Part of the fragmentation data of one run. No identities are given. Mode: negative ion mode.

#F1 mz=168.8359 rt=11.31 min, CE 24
59.0124; 28.9
61.9871; 62.5
68.9940; 6.2
73.9598; 6.5
80.0134; 8.2
83.0238; 93.2
92.0756; 8.5
102.9034; 7.4
109.0398; 14.3
132.8678; 9.9
168.8358; 100.0

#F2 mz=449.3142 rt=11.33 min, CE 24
61.9870; 100.0
89.9217; 68.7
92.0744; 74.9
123.0977; 74.3
143.9902; 61.2
365.9997; 99.1
447.3448; 85.8

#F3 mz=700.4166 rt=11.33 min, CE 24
61.9870; 100.0
139.1490; 5.8
237.1361; 6.1
259.0885; 6.0
278.0204; 6.1
281.2494; 12.6
307.1258; 6.5
461.1459; 6.2
472.1130; 6.4

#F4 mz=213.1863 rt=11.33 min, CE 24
54.0793; 5.4
59.0124; 11.0
61.9870; 41.1
61.9896; 5.7
83.9649; 5.5
88.9093; 7.6
92.0751; 16.8
167.8722; 17.1
168.9887; 13.0
171.9457; 6.9
180.0332; 17.1
180.8582; 12.2
213.1859; 100.0

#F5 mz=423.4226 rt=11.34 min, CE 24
61.9870; 31.5
83.9635; 7.2
99.0496; 7.0
146.9646; 10.5
196.0177; 8.1
306.8808; 9.5
325.1870; 13.0
339.2006; 100.0
423.4231; 49.4

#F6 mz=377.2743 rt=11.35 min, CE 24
61.9869; 62.9
82.5279; 40.5
92.0728; 100.0
107.2019; 41.7
177.4755; 46.7
187.7297; 47.0
286.8564; 41.9

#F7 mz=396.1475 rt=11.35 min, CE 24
61.9870; 30.5
83.0490; 14.3
92.0736; 8.7
119.0453; 5.9
217.9133; 6.6
260.1280; 7.2
311.1694; 100.0
312.1736; 37.2
339.2012; 21.8

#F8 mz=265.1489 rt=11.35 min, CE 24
61.9869; 22.8
92.0725; 16.6
99.9228; 8.6
223.7867; 9.3
265.1485; 100.0

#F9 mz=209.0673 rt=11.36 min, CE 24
54.9113; 14.7
61.9871; 100.0
76.9688; 29.9
119.9618; 42.3
128.1257; 16.5
157.2060; 15.8
191.0564; 50.6
207.0130; 42.7
209.0664; 92.4

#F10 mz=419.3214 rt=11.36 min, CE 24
58.9705; 37.4
58.9736; 39.9
59.0125; 100.0
61.9871; 47.1
71.0291; 37.7
78.9497; 35.3
182.8066; 46.9
228.9020; 40.4
298.9582; 47.8
417.2157; 52.1

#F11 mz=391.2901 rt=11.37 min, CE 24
59.0125; 100.0
60.0158; 2.1
92.0716; 2.3
92.0770; 2.1

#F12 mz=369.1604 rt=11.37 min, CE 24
58.9021; 17.2
61.9869; 68.2
83.0485; 21.3
92.0725; 29.3
183.8296; 27.1
309.8494; 21.7
311.1680; 100.0
312.1711; 50.3
367.3593; 33.5

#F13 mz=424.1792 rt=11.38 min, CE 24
61.9869; 36.2
63.9254; 7.3
92.0725; 18.6
92.0773; 10.8
94.8593; 9.0
308.8498; 10.8
320.7942; 11.6
339.2013; 100.0
340.2036; 21.9
367.0924; 10.1

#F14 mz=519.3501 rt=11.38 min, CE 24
61.9871; 14.6
92.0740; 26.3
135.0805; 14.1
171.7895; 12.8
201.1127; 13.8
333.9185; 14.3
459.3286; 100.0
460.3316; 31.1

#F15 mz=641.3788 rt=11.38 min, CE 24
53.0126; 29.1
61.9870; 33.2
109.0680; 32.5
121.8874; 27.2
124.1417; 26.5
146.9654; 32.1
196.8960; 36.2
232.8169; 31.2
463.2733; 100.0
505.3221; 54.4

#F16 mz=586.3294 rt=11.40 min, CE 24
61.9870; 100.0
71.0390; 3.4
92.0746; 3.3
255.2321; 8.1
302.7734; 2.8
312.6989; 2.9
417.7192; 3.4

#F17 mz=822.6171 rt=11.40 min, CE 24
61.9870; 100.0
78.8767; 5.0
81.9597; 5.0
88.9369; 4.7
92.0733; 13.3
95.8814; 4.3
102.8673; 4.8
134.9809; 4.7
270.0862; 5.1
281.2496; 7.1

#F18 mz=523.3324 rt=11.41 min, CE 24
55.8899; 12.5
61.9870; 100.0
72.0198; 13.9
83.0063; 12.1
391.2335; 95.6
392.2372; 17.7
406.6772; 18.5

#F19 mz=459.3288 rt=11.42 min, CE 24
51.0352; 2.5
51.0376; 4.4
51.9114; 1.0
53.0832; 1.0
61.9868; 1.5
66.0251; 1.0
92.0744; 2.8
104.9620; 1.1
121.0154; 1.2
227.0850; 1.4
339.2013; 1.8
459.3279; 100.0

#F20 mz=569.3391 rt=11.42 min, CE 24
55.8923; 8.8
57.0546; 9.8
61.9870; 14.6
73.9636; 9.2
99.8661; 9.7
100.0081; 9.8
146.9656; 11.3
154.0650; 10.1
391.2362; 100.0
392.2361; 21.1
480.0759; 13.7
523.3339; 26.3

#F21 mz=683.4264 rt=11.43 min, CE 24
79.9064; 14.7
194.8799; 16.3
505.3210; 100.0
506.3233; 28.7

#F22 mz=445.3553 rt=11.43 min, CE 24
64.8868; 27.9
92.0754; 91.7
109.0178; 40.0
125.9320; 31.1
325.1850; 37.7
327.9160; 35.4
445.3549; 100.0

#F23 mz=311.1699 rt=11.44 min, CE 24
183.0126; 1.5
311.1695; 100.0

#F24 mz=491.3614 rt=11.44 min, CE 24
61.9867; 55.6
65.0232; 45.2
92.0744; 100.0
252.0968; 58.7
302.7978; 47.8
304.0039; 50.5
312.7894; 49.0
398.1065; 54.7

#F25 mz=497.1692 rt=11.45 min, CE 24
53.0500; 9.0
56.9287; 9.1
60.0570; 9.9
61.9791; 8.4
61.9869; 21.8
86.8818; 10.8
92.0714; 12.5
92.0764; 24.3
171.9832; 17.1
198.1355; 12.4
372.0259; 12.2
410.7163; 12.5
497.1687; 100.0

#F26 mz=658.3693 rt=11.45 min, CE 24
57.0057; 4.3
59.9430; 4.5
61.9870; 100.0
178.0689; 5.9
396.1490; 5.6
458.8971; 6.1

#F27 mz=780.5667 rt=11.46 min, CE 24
56.9393; 8.2
61.9871; 100.0
68.0954; 9.6
84.0636; 7.9
255.2335; 15.6
299.0998; 10.0
321.9719; 11.5
350.7696; 11.8
609.4707; 12.3

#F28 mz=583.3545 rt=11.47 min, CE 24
69.1023; 12.3
92.0751; 13.8
146.9656; 14.4
391.2348; 100.0
392.2378; 46.8
407.1786; 13.8
523.3340; 31.4

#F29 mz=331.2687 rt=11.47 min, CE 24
62.0299; 15.1
85.0734; 15.1
106.1267; 17.9
147.9717; 18.0
210.0185; 17.3
274.0445; 17.6
331.2682; 100.0

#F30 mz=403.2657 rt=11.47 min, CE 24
60.9089; 14.4
61.9870; 32.5
82.0276; 15.1
92.0738; 44.3
139.8249; 18.5
146.9659; 21.0
156.9066; 18.5
178.1254; 17.3
269.0367; 39.2
403.2626; 100.0

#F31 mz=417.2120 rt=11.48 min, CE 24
59.0124; 40.8
61.9870; 40.9
89.0033; 28.9
291.2639; 31.6
408.6715; 32.4
417.2106; 100.0

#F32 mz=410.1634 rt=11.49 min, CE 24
61.9869; 18.7
69.0332; 12.6
75.0264; 4.9
83.0489; 6.2
92.0759; 14.0
113.0233; 26.3
114.0812; 5.7
210.1832; 6.3
325.1852; 100.0
326.1890; 14.5
372.9928; 6.6

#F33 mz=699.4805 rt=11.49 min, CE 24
60.9531; 5.9
61.9870; 100.0
68.0228; 6.4
92.0736; 9.0
175.8704; 9.1
241.7880; 7.0
276.8766; 8.5
281.2497; 11.6
335.1190; 8.7
356.1053; 7.2
399.1179; 7.3
435.9038; 8.1
506.3237; 10.8
699.4808; 87.3

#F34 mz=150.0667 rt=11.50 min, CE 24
61.9869; 79.8
63.0292; 21.2
63.9913; 35.9
65.0131; 100.0
65.9971; 68.2
83.0238; 71.2
90.9225; 33.4
91.9301; 29.2
92.0241; 50.7
115.0430; 27.2
119.9258; 35.1
136.0159; 41.6
150.0665; 74.7

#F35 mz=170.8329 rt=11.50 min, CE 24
57.0331; 4.5
59.0124; 17.7
61.9843; 5.3
61.9870; 34.1
84.0682; 4.9
125.8916; 53.2
127.0752; 5.6
127.1116; 21.1
153.0922; 6.2
164.0730; 4.9
168.8359; 32.8
168.9889; 7.3
169.0865; 10.3
170.8326; 100.0

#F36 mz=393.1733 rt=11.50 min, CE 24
59.0125; 100.0
60.0157; 4.2
61.9871; 9.2
311.1702; 11.5
312.1713; 2.4
325.1859; 16.9
326.1886; 4.3

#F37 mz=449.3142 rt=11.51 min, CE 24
61.9869; 100.0
73.9884; 70.0
226.9342; 71.3
257.1425; 72.9
269.0365; 89.6

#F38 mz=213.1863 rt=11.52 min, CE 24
59.0122; 11.9
61.9871; 35.4
62.0203; 5.0
66.9230; 7.3
83.0237; 7.0
167.8720; 18.0
180.0332; 13.7
180.8580; 10.6
211.1705; 13.4
213.1858; 100.0

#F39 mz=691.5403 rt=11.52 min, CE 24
60.0832; 23.3
92.0744; 100.0
112.1372; 28.7
359.3478; 32.9
645.5282; 66.1
670.5060; 37.4

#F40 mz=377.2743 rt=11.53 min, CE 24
61.9869; 76.8
92.0716; 86.1
92.0767; 100.0
128.0045; 50.4

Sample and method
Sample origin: Homo sapiens
Acquired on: Thermo Q Exactive Orbitrap
Study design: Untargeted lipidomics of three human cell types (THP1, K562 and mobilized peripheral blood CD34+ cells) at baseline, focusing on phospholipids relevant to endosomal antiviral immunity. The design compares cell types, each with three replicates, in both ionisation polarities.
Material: cultured cells
Strain: mobilized peripheral blood CD34+ cells
Run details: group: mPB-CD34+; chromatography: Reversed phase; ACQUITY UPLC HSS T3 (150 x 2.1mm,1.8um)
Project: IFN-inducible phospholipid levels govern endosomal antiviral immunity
